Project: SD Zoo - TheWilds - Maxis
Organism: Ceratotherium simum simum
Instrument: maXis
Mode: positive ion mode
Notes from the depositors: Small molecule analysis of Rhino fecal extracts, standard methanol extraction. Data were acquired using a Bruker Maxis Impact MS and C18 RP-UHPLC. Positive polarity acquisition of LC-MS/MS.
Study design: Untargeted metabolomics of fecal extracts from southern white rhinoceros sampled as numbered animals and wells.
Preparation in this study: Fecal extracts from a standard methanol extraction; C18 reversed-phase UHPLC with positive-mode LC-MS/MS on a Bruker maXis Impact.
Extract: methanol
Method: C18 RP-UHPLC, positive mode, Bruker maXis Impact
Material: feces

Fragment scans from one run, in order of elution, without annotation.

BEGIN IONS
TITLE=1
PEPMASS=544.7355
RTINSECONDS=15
152.0562 3
156.0258 2
174.8965 52
176.8955 7
196.8785 13
198.9856 4
212.8528 100
214.8516 24
236.9420 4
240.9951 2
252.0143 3
253.9985 2
270.9297 3
276.8410 3
286.0216 5
292.8159 9
294.8574 2
310.8273 12
312.8279 3
330.7782 9
348.7808 4
354.8507 2
365.1071 3
390.8770 5
410.7338 3
428.7415 9
446.7542 6
543.1066 2
END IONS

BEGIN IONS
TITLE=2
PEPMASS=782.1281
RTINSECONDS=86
144.0817 100
145.0861 7
161.1086 16
162.1133 4
622.0290 17
END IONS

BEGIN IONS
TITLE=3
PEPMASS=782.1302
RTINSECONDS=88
144.0561 2
144.0815 100
145.0874 11
161.1073 23
162.1149 4
622.0295 19
END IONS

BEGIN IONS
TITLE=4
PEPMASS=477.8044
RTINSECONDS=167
123.0483 5
147.0427 6
153.1022 11
154.0870 100
163.0408 5
165.0747 6
171.1119 19
172.1008 16
189.1208 9
239.1394 14
241.0813 6
256.1693 6
257.1527 10
352.0666 6
END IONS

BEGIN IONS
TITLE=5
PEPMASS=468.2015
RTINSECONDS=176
110.0714 4
119.0494 4
122.0967 18
123.0800 3
124.1132 65
125.1154 4
142.1233 45
143.1278 5
145.0310 3
147.0458 19
163.0396 14
208.0963 3
231.0602 3
235.0741 6
236.0823 3
241.0778 3
279.0669 15
283.1066 3
288.1599 6
299.0868 4
303.0632 3
304.1568 5
309.0691 3
413.0381 3
420.1831 5
448.1753 6
466.1895 52
468.2002 100
END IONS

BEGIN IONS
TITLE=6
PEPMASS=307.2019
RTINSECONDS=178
83.0620 5
98.9765 4
103.0552 6
120.0810 77
121.0686 8
121.0868 9
123.0816 8
128.0472 4
146.0611 100
147.0579 4
149.0587 5
160.1158 5
164.0723 6
166.0863 22
192.0652 22
203.0034 4
205.0217 8
206.9879 7
223.0309 20
241.0411 9
245.1338 5
263.0731 17
263.1424 4
289.0208 4
291.0666 6
292.0678 5
305.0931 57
307.2009 52
END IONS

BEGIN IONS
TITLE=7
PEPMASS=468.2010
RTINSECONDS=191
84.0799 8
123.0477 6
124.1128 31
125.1190 5
141.0685 5
142.1241 29
143.1284 6
189.0327 6
225.0796 6
240.1236 7
241.0894 5
253.0556 5
265.1221 5
281.0807 5
288.1603 100
289.0938 7
289.1642 19
314.1029 5
361.0970 7
466.1839 7
468.2030 37
END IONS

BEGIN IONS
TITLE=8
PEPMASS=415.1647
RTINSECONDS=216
146.0617 4
153.0236 4
171.0319 4
189.0443 3
190.0590 4
191.0405 3
209.0492 17
209.0778 4
210.0550 3
213.0432 4
225.1023 5
227.0591 62
228.0615 7
245.0704 100
246.0750 16
255.0996 3
263.0811 63
264.0830 8
281.0931 5
299.0621 3
317.1487 3
325.1636 3
344.0836 3
347.0843 3
349.0481 3
385.0630 3
413.1876 3
415.1673 7
END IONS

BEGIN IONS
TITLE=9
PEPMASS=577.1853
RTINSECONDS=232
107.0534 5
123.0457 7
163.0413 9
172.0796 14
178.0310 5
222.0602 13
238.0533 100
239.0570 13
240.0577 10
243.1074 8
254.0624 7
280.0809 5
314.0949 8
314.1670 5
340.1122 5
341.0998 5
342.0980 8
374.1071 29
375.1047 10
400.0869 19
401.0865 7
418.1009 18
419.0953 15
END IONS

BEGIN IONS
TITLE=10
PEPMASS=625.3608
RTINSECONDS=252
344.1723 5
393.9743 4
413.9760 2
455.9872 3
468.2491 11
469.2532 4
475.9971 3
477.9908 4
540.0077 15
541.0062 2
558.0178 5
593.3341 7
594.3381 3
622.0295 100
623.0329 24
END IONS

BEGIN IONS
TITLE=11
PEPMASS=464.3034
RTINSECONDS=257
120.0819 2
150.0946 5
166.0810 2
173.1318 2
178.0854 4
178.1266 2
180.0980 2
237.1117 2
244.1202 2
273.0387 20
274.0426 4
287.0567 3
287.1337 2
292.1973 2
301.0519 2
302.0407 7
303.0497 2
304.1466 2
313.1261 2
407.0758 5
420.1880 2
436.1924 2
446.2905 2
449.0931 4
461.2596 2
462.2316 2
462.2957 2
464.3026 100
END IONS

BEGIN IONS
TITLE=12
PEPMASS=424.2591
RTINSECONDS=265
122.0977 10
126.0918 6
134.0962 3
180.1019 4
237.1122 2
241.1715 2
271.1468 2
272.1527 8
299.1759 3
300.1844 16
301.1918 100
302.1963 15
303.1723 2
END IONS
